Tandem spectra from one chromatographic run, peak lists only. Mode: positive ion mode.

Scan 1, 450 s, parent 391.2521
peak 95.089 / 117;
peak 116.060 / 131;
peak 136.072 / 117;
peak 137.130 / 123;
peak 157.106 / 137;
peak 158.123 / 114;
peak 167.032 / 159;
peak 176.155 / 128;
peak 193.118 / 128;
peak 223.089 / 112;
peak 262.178 / 999;
peak 263.177 / 112;
peak 264.249 / 128;
peak 279.087 / 109;
peak 283.329 / 112;
peak 293.208 / 123;
peak 322.293 / 123;
peak 341.176 / 126;
peak 342.181 / 131;
peak 363.224 / 123;
peak 373.694 / 123;
peak 389.272 / 176

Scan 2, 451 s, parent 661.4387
peak 207.096 / 225;
peak 259.131 / 268;
peak 277.136 / 232;
peak 293.206 / 268;
peak 294.213 / 189;
peak 319.224 / 402;
peak 320.231 / 242;
peak 337.237 / 209;
peak 341.177 / 382;
peak 345.193 / 219;
peak 347.193 / 421;
peak 356.145 / 304;
peak 357.153 / 829;
peak 357.202 / 248;
peak 358.153 / 352;
peak 359.179 / 428;
peak 359.211 / 196;
peak 361.237 / 196;
peak 363.170 / 297;
peak 399.223 / 189;
peak 415.242 / 196;
peak 659.411 / 999

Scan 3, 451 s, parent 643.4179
peak 173.127 / 23;
peak 175.018 / 23;
peak 215.098 / 23;
peak 252.146 / 26;
peak 341.014 / 23;
peak 341.179 / 999;
peak 342.182 / 349;
peak 343.182 / 76;
peak 347.194 / 78;
peak 356.188 / 24;
peak 359.194 / 58;
peak 360.186 / 27;
peak 425.277 / 41;
peak 509.325 / 31;
peak 529.345 / 43;
peak 530.352 / 30;
peak 542.309 / 33;
peak 544.335 / 52;
peak 613.398 / 32;
peak 614.416 / 25;
peak 641.407 / 27;
peak 643.417 / 61

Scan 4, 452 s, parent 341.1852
peak 77.046 / 245;
peak 126.100 / 235;
peak 128.991 / 269;
peak 132.844 / 210;
peak 135.015 / 240;
peak 147.120 / 377;
peak 157.011 / 210;
peak 163.106 / 220;
peak 165.021 / 377;
peak 175.017 / 999;
peak 176.020 / 240;
peak 189.102 / 269;
peak 203.047 / 573;
peak 203.102 / 250;
peak 207.083 / 245;
peak 211.060 / 323;
peak 215.180 / 235;
peak 242.206 / 245;
peak 245.079 / 411;
peak 279.127 / 215;
peak 303.238 / 269;
peak 315.162 / 225

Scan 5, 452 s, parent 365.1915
peak 130.078 / 48;
peak 145.994 / 51;
peak 158.965 / 49;
peak 159.057 / 63;
peak 159.114 / 52;
peak 195.018 / 50;
peak 195.115 / 49;
peak 225.028 / 158;
peak 226.024 / 48;
peak 247.137 / 47;
peak 267.107 / 88;
peak 270.241 / 56;
peak 277.179 / 72;
peak 279.114 / 50;
peak 286.308 / 65;
peak 299.106 / 66;
peak 326.239 / 52;
peak 330.252 / 48;
peak 341.177 / 118;
peak 363.135 / 58;
peak 363.248 / 96;
peak 365.187 / 999

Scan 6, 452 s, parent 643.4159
peak 107.090 / 55;
peak 159.080 / 60;
peak 177.093 / 60;
peak 232.137 / 49;
peak 248.139 / 52;
peak 249.139 / 54;
peak 280.139 / 52;
peak 325.197 / 74;
peak 335.214 / 54;
peak 341.178 / 999;
peak 342.178 / 197;
peak 347.194 / 56;
peak 347.243 / 48;
peak 359.191 / 73;
peak 360.191 / 60;
peak 445.285 / 91;
peak 527.328 / 75;
peak 529.348 / 120;
peak 541.308 / 105;
peak 543.328 / 76;
peak 614.406 / 76;
peak 643.413 / 227

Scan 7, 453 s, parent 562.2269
peak 105.069 / 449;
peak 155.084 / 376;
peak 169.105 / 431;
peak 205.120 / 999;
peak 206.125 / 367;
peak 224.077 / 504;
peak 230.997 / 577;
peak 245.116 / 605;
peak 265.139 / 403;
peak 305.246 / 412;
peak 340.094 / 678;
peak 357.267 / 385;
peak 376.230 / 440;
peak 399.716 / 422;
peak 442.146 / 385;
peak 447.161 / 467;
peak 482.278 / 394;
peak 521.178 / 412;
peak 554.853 / 403;
peak 559.280 / 403;
peak 559.331 / 403;
peak 559.392 / 467

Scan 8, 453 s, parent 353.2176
peak 93.070 / 629;
peak 113.044 / 555;
peak 113.919 / 691;
peak 128.061 / 999;
peak 140.028 / 481;
peak 143.087 / 752;
peak 174.100 / 518;
peak 181.102 / 518;
peak 197.041 / 530;
peak 197.105 / 530;
peak 199.063 / 518;
peak 215.124 / 506;
peak 225.073 / 530;
peak 249.281 / 654;
peak 265.142 / 506;
peak 278.177 / 518;
peak 291.218 / 543;
peak 305.208 / 617;
peak 311.200 / 493;
peak 334.180 / 567;
peak 335.256 / 950;
peak 335.334 / 567

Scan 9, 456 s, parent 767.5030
peak 207.093 / 148;
peak 217.084 / 111;
peak 267.162 / 591;
peak 285.176 / 394;
peak 286.183 / 154;
peak 292.150 / 109;
peak 303.182 / 195;
peak 333.180 / 129;
peak 341.179 / 117;
peak 353.208 / 168;
peak 391.276 / 133;
peak 398.087 / 115;
peak 417.225 / 144;
peak 440.305 / 131;
peak 495.371 / 999;
peak 496.372 / 215;
peak 497.370 / 111;
peak 513.381 / 180;
peak 514.391 / 139;
peak 677.427 / 152;
peak 723.564 / 125;
peak 765.483 / 189

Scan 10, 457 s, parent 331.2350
peak 94.029 / 90;
peak 101.094 / 88;
peak 117.072 / 92;
peak 135.117 / 177;
peak 199.072 / 107;
peak 202.172 / 103;
peak 205.092 / 88;
peak 217.196 / 147;
peak 219.133 / 100;
peak 219.207 / 145;
peak 237.219 / 999;
peak 238.223 / 151;
peak 257.202 / 133;
peak 267.156 / 94;
peak 283.208 / 96;
peak 285.222 / 161;
peak 287.208 / 92;
peak 292.255 / 90;
peak 308.293 / 94;
peak 318.181 / 107;
peak 329.088 / 90;
peak 329.249 / 137

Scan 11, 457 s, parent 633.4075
peak 97.065 / 109;
peak 125.097 / 171;
peak 172.983 / 117;
peak 191.068 / 152;
peak 193.082 / 171;
peak 193.125 / 113;
peak 221.158 / 119;
peak 238.227 / 146;
peak 249.181 / 130;
peak 259.132 / 132;
peak 261.106 / 154;
peak 286.203 / 113;
peak 358.222 / 115;
peak 365.157 / 113;
peak 401.266 / 999;
peak 402.270 / 282;
peak 403.274 / 124;
peak 417.256 / 183;
peak 501.316 / 251;
peak 502.314 / 142;
peak 585.331 / 142;
peak 602.377 / 119

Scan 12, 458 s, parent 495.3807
peak 109.103 / 91;
peak 141.057 / 102;
peak 229.215 / 372;
peak 230.217 / 127;
peak 248.192 / 112;
peak 257.196 / 152;
peak 266.198 / 181;
peak 267.164 / 999;
peak 268.166 / 119;
peak 272.185 / 107;
peak 275.723 / 97;
peak 282.145 / 91;
peak 285.173 / 559;
peak 303.182 / 356;
peak 362.296 / 417;
peak 371.298 / 388;
peak 371.803 / 100;
peak 380.305 / 193;
peak 380.802 / 164;
peak 382.798 / 122;
peak 463.035 / 91;
peak 495.375 / 318

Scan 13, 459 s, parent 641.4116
peak 120.124 / 103;
peak 143.108 / 118;
peak 183.139 / 109;
peak 221.112 / 107;
peak 245.113 / 138;
peak 259.126 / 170;
peak 275.134 / 105;
peak 277.142 / 199;
peak 312.160 / 180;
peak 317.182 / 126;
peak 335.188 / 180;
peak 339.270 / 118;
peak 359.221 / 224;
peak 366.182 / 109;
peak 373.213 / 141;
peak 425.267 / 248;
peak 445.286 / 111;
peak 509.325 / 340;
peak 510.320 / 111;
peak 529.354 / 204;
peak 639.406 / 224;
peak 641.402 / 999

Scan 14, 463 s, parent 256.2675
peak 71.026 / 434;
peak 97.967 / 554;
peak 102.092 / 543;
peak 111.120 / 532;
peak 112.862 / 500;
peak 132.997 / 684;
peak 141.000 / 489;
peak 147.009 / 413;
peak 156.981 / 413;
peak 160.988 / 424;
peak 163.144 / 999;
peak 173.133 / 424;
peak 180.094 / 521;
peak 182.105 / 489;
peak 196.896 / 500;
peak 197.100 / 717;
peak 197.180 / 565;
peak 200.067 / 478;
peak 201.135 / 489;
peak 215.037 / 500;
peak 239.147 / 489;
peak 254.255 / 467

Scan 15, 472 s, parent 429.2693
peak 112.125 / 698;
peak 155.087 / 602;
peak 183.849 / 643;
peak 193.158 / 588;
peak 220.133 / 588;
peak 222.121 / 588;
peak 223.095 / 602;
peak 227.961 / 588;
peak 271.155 / 630;
peak 283.275 / 602;
peak 285.104 / 698;
peak 299.168 / 712;
peak 305.135 / 616;
peak 317.141 / 643;
peak 333.166 / 684;
peak 336.282 / 698;
peak 367.160 / 643;
peak 386.162 / 684;
peak 390.354 / 630;
peak 410.366 / 684;
peak 411.320 / 766;
peak 427.241 / 999

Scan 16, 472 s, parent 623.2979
peak 141.090 / 105;
peak 156.884 / 103;
peak 293.180 / 172;
peak 302.142 / 112;
peak 311.191 / 426;
peak 331.185 / 110;
peak 339.189 / 116;
peak 371.193 / 285;
peak 372.198 / 97;
peak 386.103 / 97;
peak 473.198 / 97;
peak 487.220 / 147;
peak 488.227 / 108;
peak 532.201 / 120;
peak 534.253 / 116;
peak 559.881 / 99;
peak 561.246 / 999;
peak 562.251 / 358;
peak 563.260 / 163;
peak 573.248 / 132;
peak 602.409 / 110;
peak 620.335 / 110

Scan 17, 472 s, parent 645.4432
peak 205.120 / 409;
peak 256.233 / 378;
peak 261.144 / 502;
peak 293.176 / 388;
peak 300.201 / 357;
peak 317.172 / 430;
peak 317.210 / 419;
peak 331.187 / 373;
peak 359.214 / 575;
peak 415.242 / 440;
peak 426.271 / 430;
peak 443.325 / 362;
peak 481.309 / 404;
peak 489.310 / 507;
peak 511.332 / 512;
peak 513.353 / 859;
peak 514.349 / 471;
peak 529.343 / 373;
peak 543.318 / 430;
peak 627.424 / 419;
peak 642.403 / 662;
peak 643.415 / 999

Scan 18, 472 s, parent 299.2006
peak 139.008 / 466;
peak 139.111 / 737;
peak 149.131 / 456;
peak 154.132 / 563;
peak 155.109 / 485;
peak 167.103 / 504;
peak 169.183 / 466;
peak 173.133 / 427;
peak 181.166 / 456;
peak 217.160 / 427;
peak 219.205 / 815;
peak 221.221 / 427;
peak 228.920 / 485;
peak 238.225 / 718;
peak 251.202 / 727;
peak 253.221 / 446;
peak 255.090 / 427;
peak 255.226 / 436;
peak 256.241 / 999;
peak 259.065 / 563;
peak 293.178 / 436;
peak 297.228 / 446

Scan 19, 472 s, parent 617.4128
peak 245.113 / 306;
peak 246.119 / 321;
peak 246.730 / 193;
peak 251.120 / 193;
peak 259.132 / 394;
peak 278.146 / 186;
peak 291.158 / 317;
peak 315.165 / 204;
peak 323.205 / 197;
peak 329.171 / 295;
peak 401.262 / 284;
peak 402.261 / 244;
peak 415.281 / 386;
peak 441.293 / 241;
peak 473.387 / 197;
peak 483.293 / 241;
peak 485.323 / 999;
peak 486.324 / 532;
peak 584.392 / 190;
peak 585.363 / 244;
peak 586.376 / 281;
peak 615.389 / 292

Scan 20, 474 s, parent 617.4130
peak 201.117 / 192;
peak 235.132 / 262;
peak 245.111 / 293;
peak 277.139 / 250;
peak 282.235 / 180;
peak 317.208 / 219;
peak 401.266 / 993;
peak 402.263 / 332;
peak 413.318 / 180;
peak 414.302 / 210;
peak 459.299 / 171;
peak 465.080 / 186;
peak 485.323 / 999;
peak 486.322 / 457;
peak 550.431 / 177;
peak 553.349 / 253;
peak 554.348 / 189;
peak 583.392 / 329;
peak 584.393 / 207;
peak 585.383 / 241;
peak 615.246 / 250;
peak 615.380 / 296

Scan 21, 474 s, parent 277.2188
peak 95.083 / 777;
peak 121.098 / 814;
peak 132.095 / 592;
peak 135.115 / 944;
peak 144.096 / 814;
peak 149.021 / 721;
peak 163.162 / 981;
peak 178.125 / 703;
peak 190.092 / 999;
peak 211.152 / 666;
peak 213.126 / 759;
peak 237.123 / 925;
peak 248.117 / 759;
peak 275.163 / 444

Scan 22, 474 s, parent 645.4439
peak 233.118 / 244;
peak 249.143 / 270;
peak 251.073 / 259;
peak 299.197 / 653;
peak 317.218 / 250;
peak 357.203 / 282;
peak 359.182 / 261;
peak 371.255 / 671;
peak 427.248 / 674;
peak 428.251 / 427;
peak 429.293 / 369;
peak 430.300 / 340;
peak 446.290 / 259;
peak 511.298 / 642;
peak 512.296 / 244;
peak 529.345 / 247;
peak 544.353 / 273;
peak 562.369 / 392;
peak 563.366 / 267;
peak 642.401 / 343;
peak 643.309 / 290;
peak 643.416 / 999

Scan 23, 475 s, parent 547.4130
peak 151.112 / 31;
peak 255.224 / 26;
peak 274.696 / 20;
peak 293.179 / 999;
peak 294.182 / 214;
peak 295.184 / 28;
peak 297.167 / 32;
peak 299.194 / 31;
peak 301.221 / 21;
peak 311.188 / 854;
peak 312.192 / 171;
peak 315.180 / 25;
peak 329.199 / 170;
peak 330.199 / 62;
peak 335.143 / 27;
peak 347.161 / 22;
peak 545.363 / 33

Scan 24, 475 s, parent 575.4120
peak 125.092 / 23;
peak 173.114 / 23;
peak 197.069 / 24;
peak 205.122 / 34;
peak 206.125 / 37;
peak 239.072 / 25;
peak 278.202 / 23;
peak 295.217 / 33;
peak 299.196 / 999;
peak 300.197 / 201;
peak 322.697 / 23;
peak 323.191 / 48;
peak 323.258 / 91;
peak 324.268 / 26;
peak 338.157 / 22;
peak 415.280 / 30;
peak 487.274 / 23;
peak 497.222 / 42;
peak 521.960 / 23;
peak 549.449 / 25;
peak 569.443 / 35;
peak 573.370 / 60

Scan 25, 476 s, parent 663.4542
peak 195.099 / 161;
peak 225.286 / 158;
peak 267.042 / 158;
peak 275.132 / 158;
peak 277.142 / 190;
peak 293.137 / 242;
peak 293.204 / 271;
peak 389.231 / 444;
peak 405.219 / 158;
peak 406.316 / 161;
peak 409.231 / 213;
peak 419.271 / 250;
peak 428.290 / 222;
peak 429.295 / 219;
peak 487.333 / 213;
peak 499.335 / 219;
peak 529.340 / 193;
peak 531.360 / 294;
peak 629.426 / 176;
peak 659.414 / 294;
peak 660.411 / 585;
peak 661.427 / 999

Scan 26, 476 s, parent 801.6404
peak 82.024 / 25;
peak 277.219 / 25;
peak 293.177 / 846;
peak 294.182 / 167;
peak 295.308 / 24;
peak 299.206 / 27;
peak 311.188 / 659;
peak 312.191 / 150;
peak 313.194 / 49;
peak 315.182 / 46;
peak 329.201 / 127;
peak 330.206 / 36;
peak 334.194 / 30;
peak 335.174 / 25;
peak 363.266 / 30;
peak 413.298 / 26;
peak 471.133 / 25;
peak 547.402 / 999;
peak 548.406 / 351;
peak 549.408 / 61;
peak 588.428 / 39;
peak 799.359 / 25

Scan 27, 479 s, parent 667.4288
peak 163.068 / 361;
peak 245.112 / 411;
peak 277.143 / 460;
peak 286.204 / 494;
peak 299.197 / 361;
peak 317.181 / 311;
peak 319.226 / 316;
peak 355.213 / 405;
peak 357.200 / 366;
peak 371.259 / 339;
peak 451.281 / 544;
peak 465.294 / 333;
peak 492.781 / 316;
peak 531.369 / 361;
peak 535.338 / 999;
peak 536.340 / 660;
peak 603.373 / 316;
peak 609.258 / 316;
peak 633.407 / 355;
peak 646.657 / 344;
peak 664.448 / 394;
peak 665.422 / 411

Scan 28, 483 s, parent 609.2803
peak 277.202 / 48;
peak 293.177 / 48;
peak 352.215 / 47;
peak 357.197 / 49;
peak 371.192 / 51;
peak 383.202 / 44;
peak 452.214 / 46;
peak 485.231 / 52;
peak 502.241 / 48;
peak 504.250 / 55;
peak 516.258 / 56;
peak 517.225 / 68;
peak 531.237 / 51;
peak 532.248 / 75;
peak 535.226 / 50;
peak 550.256 / 106;
peak 551.262 / 53;
peak 559.234 / 46;
peak 560.240 / 96;
peak 606.407 / 60;
peak 607.250 / 48;
peak 609.271 / 999

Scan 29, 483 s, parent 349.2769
peak 116.988 / 590;
peak 129.068 / 511;
peak 143.087 / 477;
peak 153.022 / 522;
peak 154.083 / 590;
peak 166.161 / 488;
peak 172.098 / 556;
peak 233.062 / 568;
peak 236.211 / 556;
peak 251.215 / 511;
peak 271.749 / 647;
peak 273.185 / 522;
peak 273.230 / 602;
peak 283.204 / 851;
peak 293.191 / 511;
peak 301.217 / 624;
peak 302.220 / 533;
peak 306.706 / 647;
peak 309.149 / 999;
peak 311.189 / 624;
peak 327.160 / 965;
peak 347.263 / 704

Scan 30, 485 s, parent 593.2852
peak 149.028 / 97;
peak 183.125 / 116;
peak 200.113 / 116;
peak 221.094 / 105;
peak 264.114 / 101;
peak 285.141 / 97;
peak 293.178 / 252;
peak 506.232 / 105;
peak 535.228 / 101;
peak 536.279 / 145;
peak 549.246 / 186;
peak 550.201 / 95;
peak 550.249 / 120;
peak 551.230 / 108;
peak 564.280 / 155;
peak 565.281 / 226;
peak 566.292 / 101;
peak 578.248 / 302;
peak 579.262 / 128;
peak 580.269 / 134;
peak 590.421 / 147;
peak 593.278 / 999

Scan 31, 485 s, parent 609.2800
peak 122.097 / 472;
peak 171.115 / 441;
peak 177.113 / 378;
peak 192.114 / 441;
peak 228.130 / 480;
peak 249.150 / 401;
peak 299.200 / 999;
peak 331.237 / 393;
peak 352.167 / 559;
peak 353.038 / 425;
peak 371.203 / 606;
peak 422.158 / 409;
peak 474.367 / 386;
peak 476.217 / 535;
peak 477.227 / 519;
peak 503.250 / 472;
peak 515.247 / 448;
peak 531.254 / 480;
peak 550.249 / 543;
peak 559.232 / 677;
peak 577.254 / 425;
peak 592.255 / 433

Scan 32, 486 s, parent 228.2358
peak 95.089 / 999;
peak 98.021 / 624;
peak 106.944 / 694;
peak 122.103 / 638;
peak 125.097 / 541;
peak 126.143 / 666;
peak 128.948 / 624;
peak 135.124 / 610;
peak 138.104 / 555;
peak 138.137 / 569;
peak 144.008 / 652;
peak 148.060 / 624;
peak 151.149 / 541;
peak 152.112 / 541;
peak 156.102 / 735;
peak 158.964 / 749;
peak 163.936 / 707;
peak 165.105 / 694;
peak 174.150 / 527;
peak 182.204 / 610;
peak 190.128 / 680;
peak 211.130 / 749

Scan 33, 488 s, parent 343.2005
peak 110.973 / 760;
peak 166.025 / 600;
peak 169.025 / 573;
peak 170.039 / 533;
peak 173.031 / 746;
peak 182.033 / 666;
peak 183.028 / 999;
peak 185.050 / 613;
peak 191.178 / 613;
peak 193.047 / 546;
peak 207.026 / 600;
peak 207.092 / 613;
peak 211.063 / 546;
peak 231.066 / 533;
peak 249.115 / 573;
peak 259.105 / 533;
peak 287.232 / 786;
peak 312.177 / 559;
peak 317.956 / 626;
peak 325.195 / 839;
peak 341.228 / 719;
peak 341.271 / 799

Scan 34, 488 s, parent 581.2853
peak 163.109 / 250;
peak 213.167 / 239;
peak 297.299 / 245;
peak 311.207 / 296;
peak 322.947 / 234;
peak 343.192 / 999;
peak 349.211 / 296;
peak 361.198 / 484;
peak 425.681 / 245;
peak 451.257 / 255;
peak 452.219 / 296;
peak 453.231 / 458;
peak 479.200 / 296;
peak 498.163 / 255;
peak 509.301 / 316;
peak 525.248 / 301;
peak 537.283 / 285;
peak 538.254 / 250;
peak 553.270 / 321;
peak 554.273 / 301;
peak 555.272 / 382;
peak 579.297 / 285

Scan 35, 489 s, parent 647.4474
peak 161.104 / 38;
peak 342.117 / 34;
peak 342.191 / 46;
peak 343.194 / 999;
peak 344.197 / 188;
peak 345.168 / 34;
peak 345.200 / 46;
peak 347.191 / 59;
peak 349.210 / 50;
peak 361.203 / 200;
peak 362.213 / 88;
peak 365.084 / 35;
peak 405.257 / 36;
peak 513.355 / 45;
peak 519.299 / 34;
peak 541.337 / 34;
peak 543.323 / 47;
peak 613.419 / 38;
peak 615.427 / 61;
peak 616.425 / 53;
peak 644.422 / 55;
peak 645.430 / 274

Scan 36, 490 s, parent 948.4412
peak 165.026 / 674;
peak 166.091 / 530;
peak 226.949 / 530;
peak 318.020 / 553;
peak 343.205 / 553;
peak 349.210 / 999;
peak 384.099 / 626;
peak 416.090 / 614;
peak 440.260 / 601;
peak 532.212 / 541;
peak 562.171 / 530;
peak 648.438 / 530;
peak 747.332 / 818;
peak 748.331 / 566;
peak 778.251 / 794;
peak 816.297 / 734;
peak 847.360 / 626;
peak 848.325 / 915;
peak 849.362 / 854;
peak 888.436 / 566;
peak 904.463 / 530;
peak 932.399 / 999

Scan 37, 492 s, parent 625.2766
peak 291.197 / 187;
peak 451.212 / 296;
peak 452.226 / 187;
peak 463.986 / 184;
peak 465.226 / 407;
peak 466.238 / 338;
peak 493.260 / 296;
peak 494.275 / 232;
peak 521.256 / 332;
peak 522.248 / 184;
peak 523.229 / 326;
peak 526.258 / 214;
peak 537.240 / 434;
peak 538.260 / 938;
peak 539.256 / 241;
peak 547.233 / 220;
peak 548.233 / 247;
peak 565.241 / 999;
peak 566.246 / 552;
peak 580.275 / 214;
peak 581.269 / 238;
peak 623.388 / 290

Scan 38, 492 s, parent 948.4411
peak 98.078 / 936;
peak 158.961 / 634;
peak 163.076 / 650;
peak 226.944 / 730;
peak 259.105 / 682;
peak 262.089 / 714;
peak 262.131 / 777;
peak 289.923 / 634;
peak 311.903 / 983;
peak 391.334 / 634;
peak 409.146 / 650;
peak 542.886 / 698;
peak 543.234 / 745;
peak 573.202 / 825;
peak 678.161 / 841;
peak 737.994 / 745;
peak 848.336 / 999;
peak 868.430 / 762;
peak 886.440 / 714;
peak 905.531 / 666;
peak 930.402 / 888;
peak 946.675 / 698

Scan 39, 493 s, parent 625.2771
peak 147.084 / 390;
peak 253.063 / 575;
peak 255.059 / 513;
peak 309.213 / 438;
peak 343.193 / 807;
peak 347.191 / 451;
peak 359.178 / 404;
peak 423.232 / 520;
peak 466.235 / 985;
peak 493.270 / 622;
peak 509.216 / 458;
peak 511.333 / 431;
peak 513.358 / 575;
peak 522.230 / 506;
peak 538.267 / 704;
peak 539.265 / 390;
peak 565.248 / 630;
peak 566.241 / 431;
peak 566.287 / 999;
peak 567.259 / 479;
peak 567.289 / 445;
peak 622.418 / 486

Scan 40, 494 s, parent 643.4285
peak 215.104 / 609;
peak 235.149 / 682;
peak 259.133 / 963;
peak 277.142 / 646;
peak 279.155 / 731;
peak 311.289 / 622;
peak 326.207 / 877;
peak 341.213 / 682;
peak 346.895 / 622;
peak 357.202 / 719;
peak 359.213 / 950;
peak 377.223 / 841;
peak 402.319 / 646;
peak 441.279 / 865;
peak 497.325 / 743;
peak 511.340 / 719;
peak 543.331 / 902;
peak 571.398 / 658;
peak 589.435 / 634;
peak 611.389 / 792;
peak 627.414 / 999;
peak 641.404 / 816

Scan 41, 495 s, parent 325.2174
peak 112.949 / 528;
peak 141.126 / 539;
peak 149.138 / 685;
peak 156.140 / 539;
peak 170.130 / 584;
peak 172.121 / 505;
peak 191.177 / 528;
peak 201.192 / 606;
peak 213.104 / 528;
peak 239.107 / 584;
peak 243.227 / 820;
peak 251.123 / 505;
peak 257.135 / 752;
peak 262.206 / 999;
peak 271.211 / 561;
peak 280.219 / 617;
peak 282.720 / 752;
peak 287.195 / 528;
peak 289.733 / 786;
peak 298.243 / 539;
peak 317.205 / 921;
peak 323.188 / 505

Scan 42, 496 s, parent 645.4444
peak 201.085 / 33;
peak 207.116 / 30;
peak 259.130 / 66;
peak 277.145 / 45;
peak 279.151 / 35;
peak 299.159 / 34;
peak 343.194 / 33;
peak 373.195 / 29;
peak 373.279 / 30;
peak 375.213 / 30;
peak 389.262 / 33;
peak 403.285 / 48;
peak 429.298 / 41;
peak 513.356 / 122;
peak 514.365 / 79;
peak 529.343 / 33;
peak 543.324 / 31;
peak 573.440 / 38;
peak 613.424 / 36;
peak 627.432 / 31;
peak 643.418 / 206;
peak 645.436 / 999

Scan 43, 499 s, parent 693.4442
peak 137.095 / 129;
peak 143.086 / 70;
peak 153.088 / 68;
peak 227.144 / 76;
peak 245.118 / 81;
peak 255.937 / 73;
peak 259.130 / 110;
peak 341.218 / 76;
peak 349.291 / 84;
peak 375.178 / 68;
peak 375.215 / 95;
peak 456.094 / 68;
peak 477.299 / 121;
peak 478.302 / 89;
peak 493.313 / 70;
peak 511.284 / 81;
peak 561.354 / 206;
peak 562.363 / 76;
peak 659.412 / 106;
peak 690.457 / 92;
peak 691.458 / 263;
peak 693.435 / 999

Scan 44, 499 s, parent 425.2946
peak 153.069 / 549;
peak 155.087 / 732;
peak 165.126 / 633;
peak 167.039 / 648;
peak 187.148 / 535;
peak 192.053 / 549;
peak 220.934 / 619;
peak 223.131 / 577;
peak 225.026 / 563;
peak 288.910 / 591;
peak 291.158 / 915;
peak 305.097 / 676;
peak 320.231 / 535;
peak 349.263 / 845;
peak 350.696 / 563;
peak 385.183 / 633;
peak 397.333 / 718;
peak 401.186 / 619;
peak 405.326 / 619;
peak 411.346 / 690;
peak 423.317 / 999;
peak 423.749 / 563

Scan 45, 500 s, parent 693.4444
peak 175.077 / 369;
peak 179.096 / 333;
peak 223.092 / 339;
peak 278.147 / 393;
peak 282.274 / 321;
peak 296.150 / 339;
peak 329.207 / 454;
peak 349.273 / 630;
peak 355.194 / 327;
peak 359.260 / 327;
peak 477.303 / 896;
peak 478.296 / 472;
peak 482.361 / 333;
peak 529.361 / 327;
peak 560.364 / 387;
peak 561.354 / 750;
peak 562.362 / 653;
peak 563.361 / 363;
peak 636.417 / 636;
peak 661.403 / 369;
peak 689.459 / 647;
peak 691.456 / 999

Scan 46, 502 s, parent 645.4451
peak 149.057 / 353;
peak 161.054 / 373;
peak 220.936 / 400;
peak 237.089 / 360;
peak 245.116 / 513;
peak 259.132 / 373;
peak 277.142 / 633;
peak 322.168 / 326;
peak 375.208 / 393;
peak 399.207 / 346;
peak 418.371 / 340;
peak 429.298 / 493;
peak 442.100 / 353;
peak 482.300 / 373;
peak 486.334 / 413;
peak 513.346 / 473;
peak 543.332 / 593;
peak 595.206 / 373;
peak 611.418 / 593;
peak 642.412 / 360;
peak 643.264 / 360;
peak 643.411 / 999

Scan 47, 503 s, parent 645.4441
peak 94.038 / 386;
peak 153.103 / 386;
peak 169.097 / 358;
peak 185.095 / 352;
peak 207.099 / 620;
peak 245.117 / 517;
peak 246.118 / 455;
peak 249.156 / 434;
peak 259.127 / 765;
peak 277.138 / 558;
peak 359.222 / 654;
peak 403.278 / 379;
peak 428.263 / 338;
peak 428.296 / 338;
peak 429.301 / 689;
peak 430.300 / 503;
peak 503.337 / 427;
peak 511.337 / 400;
peak 512.354 / 358;
peak 529.345 / 654;
peak 612.420 / 455;
peak 643.410 / 999

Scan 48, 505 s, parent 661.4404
peak 161.058 / 291;
peak 235.093 / 133;
peak 245.118 / 164;
peak 257.113 / 117;
peak 259.129 / 454;
peak 260.130 / 139;
peak 261.105 / 143;
peak 293.133 / 243;
peak 293.208 / 150;
peak 311.219 / 164;
peak 403.276 / 129;
peak 469.325 / 301;
peak 495.338 / 164;
peak 497.349 / 119;
peak 503.337 / 152;
peak 511.337 / 396;
peak 525.395 / 145;
peak 529.350 / 999;
peak 530.351 / 339;
peak 545.347 / 188;
peak 629.392 / 136;
peak 659.410 / 213

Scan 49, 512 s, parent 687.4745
peak 135.090 / 46;
peak 143.090 / 50;
peak 145.104 / 48;
peak 149.099 / 45;
peak 171.115 / 53;
peak 175.097 / 46;
peak 327.185 / 54;
peak 355.227 / 999;
peak 355.287 / 45;
peak 356.232 / 242;
peak 357.232 / 160;
peak 358.160 / 46;
peak 387.211 / 47;
peak 401.224 / 86;
peak 405.266 / 55;
peak 434.198 / 59;
peak 483.127 / 50;
peak 530.282 / 45;
peak 557.379 / 54;
peak 683.432 / 75;
peak 683.493 / 58;
peak 685.430 / 88

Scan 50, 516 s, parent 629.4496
peak 165.164 / 188;
peak 200.101 / 203;
peak 257.094 / 188;
peak 259.128 / 254;
peak 261.144 / 276;
peak 283.203 / 192;
peak 295.220 / 188;
peak 303.196 / 217;
peak 344.194 / 192;
peak 359.217 / 273;
peak 361.219 / 206;
peak 375.222 / 306;
peak 377.232 / 203;
peak 429.292 / 288;
peak 443.312 / 284;
peak 513.353 / 999;
peak 514.356 / 372;
peak 515.366 / 361;
peak 597.414 / 627;
peak 598.415 / 299;
peak 626.407 / 217;
peak 627.419 / 840

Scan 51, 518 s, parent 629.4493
peak 91.056 / 221;
peak 121.105 / 208;
peak 150.070 / 217;
peak 187.154 / 274;
peak 220.943 / 243;
peak 249.165 / 217;
peak 259.131 / 321;
peak 261.150 / 365;
peak 288.113 / 226;
peak 320.100 / 226;
peak 326.210 / 204;
peak 403.288 / 291;
peak 426.146 / 226;
peak 430.309 / 313;
peak 473.331 / 221;
peak 513.355 / 999;
peak 514.357 / 291;
peak 527.370 / 213;
peak 597.356 / 213;
peak 597.412 / 591;
peak 625.398 / 252;
peak 627.427 / 764

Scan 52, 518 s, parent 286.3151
peak 109.066 / 892;
peak 117.087 / 731;
peak 140.106 / 785;
peak 141.126 / 660;
peak 155.082 / 892;
peak 173.039 / 999;
peak 197.134 / 785;
peak 216.060 / 625;
peak 220.930 / 803;
peak 227.091 / 785;
peak 255.711 / 857;
peak 258.062 / 642;
peak 266.103 / 767;
peak 266.139 / 749;
peak 268.295 / 839;
peak 269.301 / 696;
peak 276.914 / 660;
peak 284.289 / 981;
peak 284.332 / 714

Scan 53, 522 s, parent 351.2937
peak 105.069 / 274;
peak 137.056 / 243;
peak 143.109 / 274;
peak 146.101 / 243;
peak 156.100 / 243;
peak 178.947 / 233;
peak 193.166 / 228;
peak 198.132 / 259;
peak 223.203 / 274;
peak 228.737 / 233;
peak 234.147 / 259;
peak 252.216 / 228;
peak 266.210 / 233;
peak 273.155 / 238;
peak 273.178 / 233;
peak 293.172 / 233;
peak 295.202 / 243;
peak 314.675 / 269;
peak 331.403 / 259;
peak 333.278 / 401;
peak 349.182 / 999;
peak 349.272 / 431

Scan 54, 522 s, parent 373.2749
peak 135.039 / 500;
peak 144.895 / 999;
peak 145.097 / 610;
peak 158.960 / 652;
peak 169.129 / 527;
peak 184.977 / 708;
peak 214.909 / 763;
peak 225.062 / 555;
peak 229.083 / 527;
peak 248.096 / 513;
peak 250.925 / 708;
peak 261.104 / 500;
peak 279.197 / 652;
peak 293.175 / 721;
peak 298.308 / 638;
peak 299.079 / 638;
peak 299.189 / 583;
peak 309.164 / 541;
peak 311.187 / 500;
peak 315.096 / 513;
peak 325.119 / 597;
peak 369.196 / 500

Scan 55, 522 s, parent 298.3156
peak 107.086 / 205;
peak 116.105 / 215;
peak 143.884 / 190;
peak 149.130 / 200;
peak 159.158 / 220;
peak 163.152 / 272;
peak 167.006 / 195;
peak 167.072 / 200;
peak 172.179 / 231;
peak 179.078 / 195;
peak 189.168 / 215;
peak 192.084 / 266;
peak 192.818 / 261;
peak 198.107 / 282;
peak 222.926 / 256;
peak 228.232 / 999;
peak 229.232 / 307;
peak 231.036 / 282;
peak 250.150 / 302;
peak 251.212 / 251;
peak 257.249 / 415;
peak 295.155 / 246

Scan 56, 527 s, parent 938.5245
peak 315.222 / 161;
peak 348.219 / 157;
peak 561.280 / 265;
peak 585.257 / 132;
peak 596.255 / 149;
peak 655.258 / 140;
peak 676.340 / 158;
peak 677.359 / 181;
peak 683.416 / 264;
peak 696.290 / 259;
peak 697.288 / 259;
peak 698.289 / 144;
peak 713.321 / 143;
peak 724.321 / 192;
peak 725.317 / 189;
peak 727.316 / 143;
peak 738.334 / 178;
peak 752.347 / 290;
peak 754.344 / 184;
peak 794.375 / 195;
peak 936.488 / 130;
peak 938.511 / 999

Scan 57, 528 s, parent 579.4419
peak 137.065 / 52;
peak 143.111 / 42;
peak 179.147 / 41;
peak 187.143 / 40;
peak 247.178 / 43;
peak 249.062 / 51;
peak 296.174 / 53;
peak 301.211 / 999;
peak 302.217 / 374;
peak 303.216 / 57;
peak 325.213 / 62;
peak 334.087 / 73;
peak 339.095 / 45;
peak 357.283 / 43;
peak 477.264 / 60;
peak 477.314 / 98;
peak 509.384 / 47;
peak 536.257 / 52;
peak 547.347 / 53;
peak 561.192 / 54;
peak 576.360 / 78;
peak 577.366 / 142

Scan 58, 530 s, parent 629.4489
peak 149.057 / 101;
peak 203.105 / 86;
peak 261.147 / 93;
peak 295.192 / 244;
peak 302.219 / 85;
peak 313.204 / 200;
peak 331.221 / 209;
peak 343.185 / 83;
peak 357.209 / 104;
peak 375.210 / 246;
peak 403.285 / 83;
peak 429.298 / 183;
peak 430.302 / 103;
peak 443.336 / 83;
peak 487.334 / 108;
peak 513.356 / 248;
peak 514.356 / 114;
peak 551.434 / 166;
peak 573.408 / 84;
peak 597.412 / 109;
peak 598.421 / 95;
peak 627.422 / 999

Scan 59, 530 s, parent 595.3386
peak 109.101 / 269;
peak 295.199 / 822;
peak 296.229 / 317;
peak 301.214 / 269;
peak 313.209 / 634;
peak 314.208 / 452;
peak 314.249 / 264;
peak 331.218 / 793;
peak 349.844 / 274;
peak 479.244 / 312;
peak 509.280 / 485;
peak 512.277 / 336;
peak 533.258 / 307;
peak 534.257 / 288;
peak 537.284 / 677;
peak 538.299 / 384;
peak 551.432 / 879;
peak 552.350 / 259;
peak 566.281 / 548;
peak 567.327 / 999;
peak 578.311 / 437;
peak 593.276 / 956

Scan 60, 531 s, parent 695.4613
peak 146.067 / 239;
peak 161.057 / 511;
peak 177.091 / 328;
peak 180.071 / 253;
peak 187.067 / 253;
peak 193.087 / 291;
peak 243.044 / 239;
peak 245.114 / 493;
peak 257.152 / 244;
peak 261.151 / 277;
peak 277.143 / 333;
peak 325.218 / 568;
peak 441.290 / 277;
peak 479.147 / 239;
peak 479.317 / 999;
peak 482.358 / 268;
peak 508.368 / 352;
peak 509.007 / 291;
peak 563.373 / 488;
peak 691.467 / 455;
peak 692.486 / 418;
peak 693.435 / 394

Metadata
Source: Cyanobacteria
Mass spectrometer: maXis
Preparation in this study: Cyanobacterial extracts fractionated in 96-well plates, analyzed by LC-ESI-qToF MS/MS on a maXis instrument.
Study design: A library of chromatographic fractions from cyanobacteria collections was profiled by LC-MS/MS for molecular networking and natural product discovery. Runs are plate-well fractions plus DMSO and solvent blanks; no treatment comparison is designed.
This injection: method: LC-ESI-qToF MS/MS, maXis
Data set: Cyanobacteria
